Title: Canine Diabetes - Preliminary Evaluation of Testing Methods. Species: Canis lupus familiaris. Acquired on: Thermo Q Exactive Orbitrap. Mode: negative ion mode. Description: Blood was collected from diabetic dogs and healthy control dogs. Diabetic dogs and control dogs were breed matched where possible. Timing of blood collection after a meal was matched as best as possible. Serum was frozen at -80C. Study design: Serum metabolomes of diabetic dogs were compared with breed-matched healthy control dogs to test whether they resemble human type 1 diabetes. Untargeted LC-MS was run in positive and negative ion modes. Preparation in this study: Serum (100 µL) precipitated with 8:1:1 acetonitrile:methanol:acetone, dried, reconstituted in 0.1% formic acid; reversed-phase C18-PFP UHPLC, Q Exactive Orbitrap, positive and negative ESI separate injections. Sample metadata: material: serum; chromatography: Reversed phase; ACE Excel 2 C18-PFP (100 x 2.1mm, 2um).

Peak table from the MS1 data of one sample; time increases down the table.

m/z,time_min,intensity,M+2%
113.0243,7.65,1.6e5,-
97.0041,7.65,1.3e5,-
349.0126,7.65,1.2e5,-
323.0120,7.65,9.3e4,-
329.0292,7.65,5.8e4,-
559.1128,7.65,5.6e4,-
288.0602,7.65,5.0e4,-
202.0719,7.65,4.2e4,-
293.0508,7.65,4.0e4,-
269.0684,7.65,3.6e4,-
328.9548,7.65,3.1e4,-
173.0820,7.66,1.5e5,-
226.0276,7.67,2.7e5,31
216.0298,7.67,1.2e5,-
300.0124,7.67,7.5e4,-
261.0070,7.67,5.5e4,-
234.0405,7.67,3.3e4,-
317.9931,7.69,2.7e5,-
245.9938,7.69,2.2e5,-
152.9786,7.69,1.8e5,-
324.0100,7.69,1.3e5,-
230.9558,7.69,7.3e4,-
247.9908,7.69,7.0e4,-
385.9807,7.69,7.0e4,-
170.8333,7.69,5.1e4,-
278.0307,7.69,3.8e4,-
215.0826,7.69,3.5e4,-
138.0560,7.72,1.1e5,-
127.0402,7.72,8.6e4,-
184.0617,7.72,6.4e4,-
182.0460,7.72,6.1e4,-
156.8955,7.72,3.2e4,-
154.9742,7.73,6.1e4,-
153.0538,7.73,3.6e4,-
212.0023,7.75,2.9e5,-
172.0980,7.75,2.3e5,-
259.1084,7.75,1.9e5,-
222.0804,7.75,1.7e5,-
231.9920,7.75,8.7e4,-
217.0176,7.75,7.2e4,-
131.0462,7.75,3.4e4,-
293.1143,7.76,3.8e5,-
348.1299,7.76,1.3e5,-
154.8986,7.76,4.6e4,-
175.0250,7.76,4.3e4,-
155.0715,7.78,1.7e5,-
200.9862,7.79,2.9e5,-
233.1031,7.79,3.0e4,-
199.0588,7.81,2.0e5,-
231.0333,7.81,1.2e5,-
270.9894,7.81,9.4e4,-
261.0291,7.81,5.8e4,-
270.0077,7.81,4.9e4,-
189.0300,7.81,4.6e4,-
260.9598,7.81,3.3e4,-
287.9795,7.81,2.8e4,-
173.0931,7.82,4.2e5,-
130.0874,7.82,3.5e5,-
305.0337,7.83,1.4e5,-
202.0722,7.83,5.5e4,-
203.0926,7.83,4.1e4,-
203.0565,7.83,3.1e4,-
159.0663,7.85,4.0e5,-
181.0490,7.85,4.4e4,-
230.1145,7.85,3.3e4,-
227.0920,7.86,2.9e4,-
183.0663,7.88,1.0e5,-
226.0701,7.88,8.9e4,-
125.0609,7.89,3.9e4,-
231.9543,7.89,3.0e4,-
229.9586,7.90,2.8e5,-
169.0508,7.90,5.4e4,-
229.0174,7.90,3.5e4,-
137.0245,7.92,2.7e5,-
297.0616,7.92,8.0e4,-
203.0827,7.92,4.6e4,-
178.0510,7.93,2.4e5,-
273.1239,7.93,6.6e4,-
261.0076,7.93,4.0e4,-
171.0665,7.95,5.7e4,-
245.0123,7.96,4.3e4,-
359.0980,7.96,4.0e4,-
349.0691,7.96,3.6e4,-
222.0263,7.98,2.2e5,-
303.0810,7.98,1.3e5,-
261.0877,7.98,1.2e5,-
162.0231,7.98,9.3e4,-
329.0165,7.98,5.1e4,-
230.9964,7.98,4.7e4,-
85.0654,7.98,3.6e4,-
261.0291,7.99,1.9e5,-
189.0300,7.99,1.5e5,-
319.0757,7.99,8.0e4,-
267.0461,7.99,7.3e4,-
178.0180,7.99,7.2e4,-
302.0704,7.99,5.8e4,-
216.0488,7.99,4.7e4,-
191.0270,7.99,4.2e4,-
116.0177,7.99,2.7e4,-
224.0022,8.01,7.7e4,-
303.0179,8.01,4.6e4,-
218.9970,8.01,4.0e4,-
187.0070,8.01,2.9e4,-
275.0231,8.02,2.7e5,-
273.0914,8.02,1.0e5,-
297.0047,8.02,3.1e4,-
164.0718,8.04,1.1e5,-
130.0874,8.05,2.5e5,-
302.0557,8.05,1.8e5,-
308.0738,8.05,1.5e5,-
230.0564,8.05,1.5e5,-
241.1193,8.05,1.0e5,-
208.0745,8.05,7.0e4,-
370.0432,8.05,5.3e4,-
157.0872,8.05,4.2e4,-
119.9470,8.08,8.3e4,-
203.0827,8.09,3.2e5,-
226.0698,8.09,2.7e5,-
273.1241,8.09,1.6e5,-
167.0382,8.09,3.3e4,-
345.0403,8.11,2.3e5,-
351.0572,8.11,2.0e5,-
251.0592,8.11,1.8e5,-
261.0879,8.11,1.3e5,-
171.0664,8.11,1.1e5,-
203.0020,8.11,1.0e5,-
234.1168,8.11,9.5e4,-
127.0766,8.11,9.4e4,-
361.0129,8.11,7.1e4,-
203.0926,8.11,6.7e4,-
253.0565,8.11,6.2e4,-
156.1029,8.11,3.5e4,-
239.0555,8.11,3.2e4,-
245.0124,8.12,1.9e5,-
129.9758,8.12,8.6e4,-
143.0714,8.12,6.6e4,-
92.9276,8.12,5.7e4,-
153.0192,8.12,3.3e4,-
180.9732,8.14,4.2e5,-
215.0328,8.14,1.8e5,-
215.0921,8.14,1.2e5,-
242.9966,8.14,1.1e5,-
440.2513,8.14,9.4e4,-
217.0296,8.14,5.7e4,-
197.9632,8.14,5.7e4,-
279.0988,8.14,4.2e4,-
255.0871,8.14,3.3e4,-
281.0601,8.15,8.4e4,-
170.9444,8.15,6.8e4,-
201.1133,8.15,4.3e4,-
378.9181,8.15,3.5e4,-
135.0451,8.15,3.0e4,-
306.1016,8.17,3.9e5,-
215.0020,8.17,3.1e5,4
328.0834,8.17,4.4e4,-
233.0067,8.17,3.2e4,-
745.8424,8.18,4.4e5,-
163.0436,8.18,3.7e5,-
185.0278,8.18,2.6e5,-
154.9284,8.20,3.0e4,-
210.0714,8.22,1.9e5,-
318.0280,8.22,1.1e5,-
284.0750,8.22,1.1e5,-
292.0270,8.22,9.2e4,-
79.9561,8.22,7.9e4,-
158.8466,8.22,4.7e4,-
376.0601,8.22,3.5e4,-
360.0147,8.22,3.0e4,-
308.0728,8.24,3.8e5,-
407.0894,8.24,3.4e5,-
164.8363,8.24,2.0e5,-
370.0431,8.24,1.9e5,-
232.0534,8.24,1.9e5,-
232.1169,8.24,1.5e5,-
270.0745,8.24,1.5e5,-
273.0076,8.24,1.2e5,-
298.0438,8.24,6.6e4,-
72.0080,8.24,6.3e4,-
273.0977,8.24,5.7e4,-
166.8335,8.24,3.3e4,-
323.9795,8.24,3.2e4,-
188.0931,8.25,2.0e5,-
306.1016,8.25,1.7e5,-
269.9610,8.25,1.6e5,-
231.0328,8.25,1.2e5,-
341.9601,8.25,1.2e5,-
145.0870,8.25,1.1e5,-
347.9770,8.25,1.0e5,-
446.9939,8.25,8.0e4,-
296.9795,8.25,6.1e4,-
271.9582,8.25,6.0e4,-
210.9939,8.25,5.5e4,-
296.0227,8.25,5.3e4,-
229.1083,8.25,5.3e4,-
132.0452,8.25,3.5e4,-
74.0238,8.26,1.4e5,-
228.0431,8.26,9.6e4,-
157.0872,8.26,7.5e4,-
256.0804,8.26,6.6e4,-
172.8304,8.26,3.0e4,-
